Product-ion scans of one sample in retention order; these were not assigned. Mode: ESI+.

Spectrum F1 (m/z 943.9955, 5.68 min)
Product m/z  intensity
=========================
943.9907     1000
811.2960     83
793.4050     90
745.2471     83
663.3433     101
609.1466     119
517.2229     86
495.2629     138
489.3415     97
485.1443     180
474.2099     81
473.2234     303
453.2368     152
416.3061     114
415.3016     174
407.2064     79
397.2969     79
363.3757     99
357.1367     88
355.1581     77
281.0774     108
271.1451     77

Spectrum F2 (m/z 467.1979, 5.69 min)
Product m/z  intensity
=========================
467.1935     1000
465.2498     73
451.2341     90
449.2354     83
407.2258     116
405.2470     116
388.2532     105
387.2527     187
361.2219     102
339.1361     123
337.2020     98
318.1974     73
274.1740     92
273.1815     107
255.1711     85
253.2060     83
229.1537     123
225.0662     83
207.0510     90
205.1198     124
199.1604     90
193.0830     98

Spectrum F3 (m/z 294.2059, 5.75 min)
Product m/z  intensity
=========================
294.2020     1000
273.1424     67
221.1216     78
219.2086     71
212.0658     79

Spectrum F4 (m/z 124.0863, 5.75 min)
Product m/z  intensity
=========================
124.0870     1000
124.0395     440

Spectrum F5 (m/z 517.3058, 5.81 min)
Product m/z  intensity
=========================
477.1823     28
455.2250     28
439.3457     40
438.3498     182
437.3452     1000
412.3293     31
396.0620     31
393.3246     29
349.2754     25
311.2339     29
296.2957     67
287.2543     30
283.1748     180
263.0753     36
243.2307     57
199.2005     32
177.1093     55
134.0865     30
133.1168     59
133.0819     88
124.9928     48
89.0588      32

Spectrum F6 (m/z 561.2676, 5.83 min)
Product m/z  intensity
=========================
561.2668     1000
499.3846     32
483.3716     17
482.3807     30
481.3729     139
481.3055     18
457.2964     19
442.3278     37
441.3125     82
415.3133     15
350.2533     13
327.2038     31
291.1872     11
266.1657     29
261.1777     12
257.0746     21
240.0911     13
239.0840     19
195.1272     13
177.1111     14
155.1758     14
103.0730     21

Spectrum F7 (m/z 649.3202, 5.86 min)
Product m/z  intensity
=========================
649.3204     1000
569.4247     29
549.3820     5
548.3831     6
547.3815     11
531.3798     8
530.3749     22
529.3689     101
457.3008     7
415.2964     5
349.2403     7
339.1612     12
334.2526     6
258.0268     7
243.1177     7
239.0923     12
199.2049     5
125.0987     5

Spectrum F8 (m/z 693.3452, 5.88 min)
Product m/z  intensity
=========================
693.3461     1000
674.3595     7
615.4510     8
614.4769     14
613.4535     32
612.3702     9
593.4125     16
591.4203     13
575.3963     12
574.4053     47
573.3959     103
545.3775     8
529.3681     19
492.2685     8
483.2735     7
371.1720     7
309.1295     9
305.1990     7
247.0869     7
244.2384     7
243.1215     14
239.0866     14

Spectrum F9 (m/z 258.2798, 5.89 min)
Product m/z  intensity
=========================
258.2819     1000
256.2957     88
123.1154     130

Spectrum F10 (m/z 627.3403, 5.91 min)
Product m/z  intensity
=========================
621.7520     34
551.2961     97
549.3927     95
548.4158     114
548.3686     121
547.3773     1000
408.1948     68
371.2053     91
337.1075     104
329.1441     93
318.1785     93
299.1483     66
182.0437     131
164.9211     112

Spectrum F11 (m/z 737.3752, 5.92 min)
Product m/z  intensity
=========================
737.3730     1000
659.4918     13
658.4842     40
657.4774     54
638.4342     8
637.4407     40
636.4391     24
635.4243     8
618.4218     30
617.4254     83
609.3963     8
415.2527     8
400.1757     17
399.1752     19
397.2373     8
382.1713     9
381.1641     14
265.1649     8
175.0952     8
161.1191     9
133.0836     16
89.0576      12

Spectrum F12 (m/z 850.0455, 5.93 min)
Product m/z  intensity
=========================
850.0524     286
809.0206     92
808.9904     94
807.9993     1000
768.5101     53
767.5151     123
696.0004     44
676.9792     45
675.9848     191
655.9792     54
583.9911     52
563.9567     70
543.9473     65
339.9336     39
339.1560     33
319.9382     36
299.9425     56
253.1632     43
247.9317     31
246.9225     43
227.0032     31
207.1403     31

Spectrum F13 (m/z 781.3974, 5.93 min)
Product m/z  intensity
=========================
781.3979     1000
743.0312     21
736.0242     16
703.5009     41
701.5078     31
694.0254     14
693.9686     15
680.4795     58
679.4644     31
662.4506     43
661.4449     88
627.4157     17
525.3847     16
485.3435     18
459.2989     15
437.2718     17
345.0495     14
339.1541     13
331.1822     15
317.9467     22
261.1161     14
177.1091     22

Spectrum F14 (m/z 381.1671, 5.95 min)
Product m/z  intensity
=========================
379.3147     676
359.2277     564
345.2336     1000
339.1543     662
305.1798     760
172.9680     564

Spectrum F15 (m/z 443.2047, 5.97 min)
Product m/z  intensity
=========================
443.2066     1000
405.1426     78
383.1660     114
381.1649     70
380.1732     72
379.1978     109
363.3134     75
363.2445     64
360.1312     86
342.2614     44
319.2262     69
259.0978     127
233.0833     83
215.0865     129
171.1050     78
84.9284      99

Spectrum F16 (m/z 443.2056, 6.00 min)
Product m/z  intensity
=========================
443.2018     859
436.1544     107
403.1077     100
397.1965     73
378.1602     56
377.2055     94
364.3198     214
363.3089     1000
363.1570     105
291.7466     75
288.9698     94
275.2040     94
250.1513     111
196.1265     94
195.1241     105
177.1164     109
151.0943     195
133.0860     154
89.0592      195

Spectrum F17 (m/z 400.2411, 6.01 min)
Product m/z  intensity
=========================
394.2040     60
320.2915     186
319.2859     621
298.2952     22
297.2967     239
296.2936     1000
281.2386     58
233.1201     43
229.1134     69
203.7726     22
158.9622     81
153.0965     66
151.0950     200

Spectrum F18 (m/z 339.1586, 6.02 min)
Product m/z  intensity
=========================
339.1551     1000
337.1051     173
322.3033     39
289.1772     78
263.2367     62
199.1655     81
160.9451     102
142.9401     74
125.0565     35

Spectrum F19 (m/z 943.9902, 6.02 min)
Product m/z  intensity
=========================
944.0032     1000
858.9824     154
650.0114     50
649.3273     118
640.7991     46
634.3561     175
633.3460     168
501.5829     89
497.3263     179
482.1996     71
379.1872     71
357.1773     189
349.1857     143
340.1595     79
339.1588     757
313.2318     104
256.8766     179
248.9679     146
218.1148     64
123.1307     46

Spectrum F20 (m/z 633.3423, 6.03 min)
Product m/z  intensity
=========================
631.4135     42
630.3522     53
575.2864     48
381.1706     61
358.1716     76
357.1837     50
341.2620     29
341.1609     145
340.1574     155
339.3029     97
339.1546     1000
338.0847     60
334.1827     52
333.1624     54
329.1926     69
327.1886     59
312.2238     62
310.1880     41
227.1181     60
188.9812     80
99.1151      55

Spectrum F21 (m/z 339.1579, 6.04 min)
Product m/z  intensity
=========================
339.1571     1000
337.0970     344
323.0324     150
296.2895     169
238.1044     171
142.9303     63
110.0518     42

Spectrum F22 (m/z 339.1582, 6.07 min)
Product m/z  intensity
=========================
339.1595     852
337.0975     307
309.9557     58
299.1675     183
296.3022     1000
204.1102     167
179.1373     70
155.0594     265
121.0993     331
111.0798     160
97.1005      152

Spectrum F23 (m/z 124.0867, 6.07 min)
Product m/z  intensity
=========================
124.0883     1000
123.9597     276
123.0950     146

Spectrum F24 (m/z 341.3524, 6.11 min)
Product m/z  intensity
=========================
341.3556     1000
298.8592     13
298.3125     43
297.2952     61
296.2951     495
181.0663     32
163.0747     185
105.0315     41

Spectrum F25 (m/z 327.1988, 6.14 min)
Product m/z  intensity
=========================
327.1969     499
311.3104     165
310.3114     1000
307.2515     72
292.2896     141
289.1868     144
251.1947     96
205.1217     61
203.0387     83
185.0197     133
125.1113     56
121.1014     200

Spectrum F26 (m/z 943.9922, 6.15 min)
Product m/z  intensity
=========================
943.9977     1000
941.5156     57
911.4601     134
802.9647     109
644.3960     146
641.2780     86
633.4047     80
619.3038     63
614.1919     117
475.3433     111
473.3455     129
379.1795     163
352.1846     151
349.1722     106
339.1551     126
251.1368     151

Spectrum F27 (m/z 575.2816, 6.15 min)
Product m/z  intensity
=========================
575.2820     1000
512.9922     46
495.4077     39
471.3203     39
458.2457     14
456.7786     18
456.3367     57
455.3420     82
381.2321     64
363.2518     41
353.1613     50
349.1827     34
302.1423     50
301.2781     42
259.1595     46
208.0352     41
133.0873     135

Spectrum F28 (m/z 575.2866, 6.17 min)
Product m/z  intensity
=========================
575.2833     1000
524.8063     23
510.3307     22
499.7416     27
496.4133     86
495.7884     30
495.4259     94
495.3850     353
495.3191     16
471.3121     42
455.3262     136
389.1390     51
349.1769     44
328.3431     67
301.2867     69
295.1965     84
239.0851     64
221.1303     72
177.1043     63
133.0896     86
117.0917     94

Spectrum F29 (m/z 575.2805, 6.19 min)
Product m/z  intensity
=========================
575.2853     1000
496.3888     122
496.3243     41
495.3899     187
455.3351     77
371.2254     82
349.1736     65
327.1933     79
310.3145     54
287.1431     83
283.1788     39
255.2237     53
253.2602     79
249.1608     89
89.0582      103

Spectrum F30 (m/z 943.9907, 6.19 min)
Product m/z  intensity
=========================
943.9933     1000
688.3548     134
620.3120     134
619.3208     541
617.1264     153
576.3109     127
556.4112     65
519.1309     36
474.3543     49
473.3577     260
445.2703     127
421.2145     130
420.2141     114
349.7536     55
339.1750     137
283.2801     179
213.1090     231
189.0400     124
154.1364     130

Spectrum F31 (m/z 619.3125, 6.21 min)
Product m/z  intensity
=========================
619.3109     1000
617.3129     20
540.4035     31
540.0057     32
539.4219     72
500.3593     29
499.3613     76
412.3151     24
400.2048     21
394.9449     18
393.9548     17
371.2322     21
369.9785     26
351.9647     17
349.1847     39
301.2721     20
289.9451     21
288.9295     40
284.1793     28
237.0767     26
193.0460     21
97.1009      23

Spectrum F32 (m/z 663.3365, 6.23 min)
Product m/z  intensity
=========================
663.3344     1000
623.3894     20
621.3906     17
589.1570     20
584.4384     34
583.4507     20
583.3688     44
544.3926     29
543.3773     172
495.3287     17
459.2876     27
383.1837     19
357.1059     21
339.1859     21
309.1930     34
281.2463     24
269.1387     19
243.1164     29
221.1357     44
201.1637     19
133.0889     36
89.0582      32

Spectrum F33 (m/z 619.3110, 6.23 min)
Product m/z  intensity
=========================
619.3128     1000
540.4205     129
540.0154     75
539.4171     257
538.0147     79
531.3555     71
500.3526     59
499.3638     107
496.0035     79
439.1904     89
413.9861     65
413.2670     68
340.2425     56
331.9454     58
319.0457     56
315.0868     58
287.9521     96
237.0204     59
233.0745     72
229.9250     69
221.1361     69
161.1196     59

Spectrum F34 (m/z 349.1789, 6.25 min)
Product m/z  intensity
=========================
349.1777     1000
347.1859     52
324.1290     62
306.2213     159
259.1193     81
195.1236     59
151.0977     79

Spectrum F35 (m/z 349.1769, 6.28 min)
Product m/z  intensity
=========================
349.1807     1000
347.2191     64
312.2953     80
312.2176     104
227.2079     100
221.1164     99
217.2017     104
195.1236     81
194.0963     80

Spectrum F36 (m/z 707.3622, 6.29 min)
Product m/z  intensity
=========================
707.3624     1000
686.1010     152
669.3474     182
649.3530     134
628.4692     179
627.4701     246
622.0232     149
579.9885     201
507.2695     289
452.2950     182
438.3189     176
407.2729     176
383.1923     286
337.1185     134
300.3097     152
257.1281     192
227.2009     179
203.1447     192
199.0986     149
191.0751     167
120.0553     210
116.0576     149

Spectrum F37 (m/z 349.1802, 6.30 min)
Product m/z  intensity
=========================
349.1774     1000
343.1677     84
325.2227     51
314.2353     44
309.0968     51
289.1798     74
255.1327     73
250.1571     123
228.2089     57
189.0403     82
172.9429     112
133.0872     68
85.1038      120

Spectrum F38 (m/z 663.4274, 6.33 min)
Product m/z  intensity
=========================
663.4263     1000
661.4570     33
647.0311     54
616.1937     73
551.2914     56
503.3402     57
441.2732     96
421.2630     81
369.1476     48
355.1790     54
353.1663     159
352.3135     101
343.1669     68
341.1502     73
323.0789     68
320.0028     68
256.2403     77
247.1402     62
231.1700     48
184.0744     99
177.1119     130
125.1308     63

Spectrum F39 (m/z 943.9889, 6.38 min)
Product m/z  intensity
=========================
943.9922     1000
942.4690     52
870.9089     156
683.3810     97
617.3588     74
601.3085     65
547.1097     56
541.3031     72
491.0562     77
443.1311     65
429.3712     117
399.1384     113
397.1728     113
378.9062     88
355.2837     108
335.1775     97
325.1979     79
315.2173     56
291.0351     36
283.2664     99
180.9062     122
167.0806     108

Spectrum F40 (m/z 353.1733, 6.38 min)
Product m/z  intensity
=========================
353.1721     1000
351.3115     57
345.1928     151
335.2133     96
331.3054     115
263.2044     130
185.0593     98
159.1185     83
142.9413     77

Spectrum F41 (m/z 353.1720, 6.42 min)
Product m/z  intensity
=========================
353.1713     1000
334.2511     88
331.2944     79

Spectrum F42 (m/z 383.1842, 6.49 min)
Product m/z  intensity
=========================
383.1822     1000
360.2107     31
322.3285     47
130.0503     93
107.0666     67
93.0703      86

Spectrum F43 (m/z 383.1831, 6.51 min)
Product m/z  intensity
=========================
383.1814     1000
381.1886     65
381.1366     46
364.3252     62
341.2191     50
331.2097     51
219.0985     51
197.2303     74
187.0282     159
142.9349     136
141.1633     93
107.0713     97

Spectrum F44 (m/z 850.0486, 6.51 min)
Product m/z  intensity
=========================
850.0471     301
828.0419     41
809.0170     149
807.9991     1000
675.9874     82
583.9763     57
543.9620     53
342.9367     50
328.2097     48
303.2344     40
284.2687     68
283.2593     67
254.9688     58
237.9745     60
232.9206     75
229.0687     46
228.9078     58
227.9262     41
175.9883     47
166.0903     40
135.0898     58
118.0948     55

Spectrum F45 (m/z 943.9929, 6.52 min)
Product m/z  intensity
=========================
943.9913     1000
829.5565     81
644.3995     77
589.2786     95
585.2534     95
565.2995     81
490.3063     133
383.1792     250
340.1504     129
287.1351     139
284.2751     87
265.1487     69

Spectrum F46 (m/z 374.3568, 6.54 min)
Product m/z  intensity
=========================
372.3446     827
372.1726     216
356.3521     295
355.3120     209
354.3381     367
338.3397     302
331.2233     353
331.1277     374
315.2203     381
315.1969     410
311.1819     252
283.2656     1000
268.2755     317
166.1663     353

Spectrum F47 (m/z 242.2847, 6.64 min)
Product m/z  intensity
=========================
201.1828     1000
165.1081     231

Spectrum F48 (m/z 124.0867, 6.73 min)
Product m/z  intensity
=========================
124.0867     1000
123.9644     363

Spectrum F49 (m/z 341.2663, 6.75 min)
Product m/z  intensity
=========================
341.2613     1000
339.2558     205
296.2964     115
239.9991     95
163.0757     49
95.0852      147

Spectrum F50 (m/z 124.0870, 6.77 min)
Product m/z  intensity
=========================
124.0859     1000
124.0409     115
123.9639     258

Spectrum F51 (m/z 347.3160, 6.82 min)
Product m/z  intensity
=========================
347.3187     816
345.2415     150
318.2141     72
310.3094     170
231.0153     136
228.1146     195
197.2333     176
151.0957     1000
133.0877     304
125.0668     123
107.0667     201
89.0596      435

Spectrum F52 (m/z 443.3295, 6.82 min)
Product m/z  intensity
=========================
443.3349     1000
441.3766     92
385.1811     102
382.1860     59
365.3520     142
364.3431     237
362.3238     124
348.3182     326
347.3165     737
338.3371     52
333.2072     109
323.2896     138
323.1188     128
309.2708     145
283.2627     83
275.1501     117
213.0600     107
189.0932     71
151.0996     78
107.0851     159

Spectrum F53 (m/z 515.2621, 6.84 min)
Product m/z  intensity
=========================
515.2607     1000
513.3763     37
513.2615     16
499.2887     18
471.2433     14
460.2941     16
439.2645     26
435.3812     33
435.3026     68
411.3119     15
397.2074     24
395.3075     20
355.2754     21
312.2044     16
295.1116     19
239.1488     63
177.1147     24
177.0719     27
142.9415     22
138.0952     17
127.0713     16
113.0991     35

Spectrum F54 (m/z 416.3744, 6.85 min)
Product m/z  intensity
=========================
416.3713     1000
414.3201     110
414.2630     100
413.3169     69
391.2179     86
381.1146     169
329.8803     131
313.7780     50
312.2975     286
311.2939     842
296.2625     153
295.2608     363
284.2660     107
247.1307     129
185.1413     198
133.9807     129
132.0988     236
114.0914     131

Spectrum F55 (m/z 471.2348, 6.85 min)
Product m/z  intensity
=========================
471.2356     703
464.3008     33
410.2174     31
393.3580     52
392.3462     338
391.3414     1000
391.1798     41
373.2013     32
357.1769     27
348.3206     37
329.1861     31
309.1878     31
258.9597     37
195.1230     184
188.1647     47
178.1168     44
177.1141     50
133.0836     110
127.1479     37
107.9614     32
104.0680     41
85.0260      33

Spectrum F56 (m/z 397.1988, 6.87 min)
Product m/z  intensity
=========================
397.2002     1000
355.2892     53
337.1104     44
236.1368     79
199.0749     67
161.1354     46
142.9415     67
107.0726     69
99.0370      51

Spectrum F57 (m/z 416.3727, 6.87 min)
Product m/z  intensity
=========================
416.3738     1000
414.3215     96
414.3020     63
414.2497     51
398.2842     116
371.2850     75
313.8212     65
311.2896     685
296.2583     134
295.2610     423
258.2789     41
173.1247     161
134.1079     150
132.1045     342
113.9632     152
105.0730     75

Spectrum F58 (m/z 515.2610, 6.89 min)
Product m/z  intensity
=========================
515.2594     1000
473.1197     16
460.2682     13
436.3657     26
435.3692     194
435.2918     17
412.3078     14
411.3131     30
397.2052     28
396.3189     19
395.3095     12
347.2548     12
337.1043     15
311.3031     14
311.2253     12
268.1241     17
239.1522     90
220.1019     14
216.1109     12
142.9380     12
133.0849     13
89.0594      25

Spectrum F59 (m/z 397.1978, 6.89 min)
Product m/z  intensity
=========================
397.1967     1000
395.2970     77
395.1651     81
317.2457     34
235.2128     61
199.0659     88
169.1910     74
142.9409     133
99.9293      47

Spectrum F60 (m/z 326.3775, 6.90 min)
Product m/z  intensity
=========================
326.3810     1000
324.3376     58
296.2043     28
186.2209     116
184.2149     73

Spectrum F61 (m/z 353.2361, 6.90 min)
Product m/z  intensity
=========================
351.2077     546
332.3120     370
331.3008     1000
331.1935     352
316.9698     602
309.0524     167
278.1166     583
263.2283     324
261.1817     593
155.1765     519
151.0982     389
113.0744     676
85.0983      722

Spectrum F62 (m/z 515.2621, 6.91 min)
Product m/z  intensity
=========================
515.2625     1000
513.3507     49
513.2596     34
455.3066     26
437.3727     60
436.3734     173
435.3678     882
429.2698     32
411.3049     45
397.1945     34
395.3051     36
380.2303     37
347.2532     28
329.3101     36
256.2329     29
239.1490     225
221.1411     29
221.1215     30
177.1177     38
175.1302     48
133.0809     59
89.0629      28

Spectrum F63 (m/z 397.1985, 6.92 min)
Product m/z  intensity
=========================
397.1954     1000
379.2950     39
377.3148     36
375.2188     75
359.2559     38
339.2614     71
308.0750     81
297.2738     43
296.2989     66
271.1674     38
212.2039     61
176.1458     72
147.1214     61
107.0733     102

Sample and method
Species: Homo sapiens
Instrument: maXis
Preparation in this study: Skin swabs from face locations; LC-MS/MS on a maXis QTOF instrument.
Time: day 14, 0 hours after use
Treatment: Colgate facial cleanser
Material: facial skin swab
Dataset: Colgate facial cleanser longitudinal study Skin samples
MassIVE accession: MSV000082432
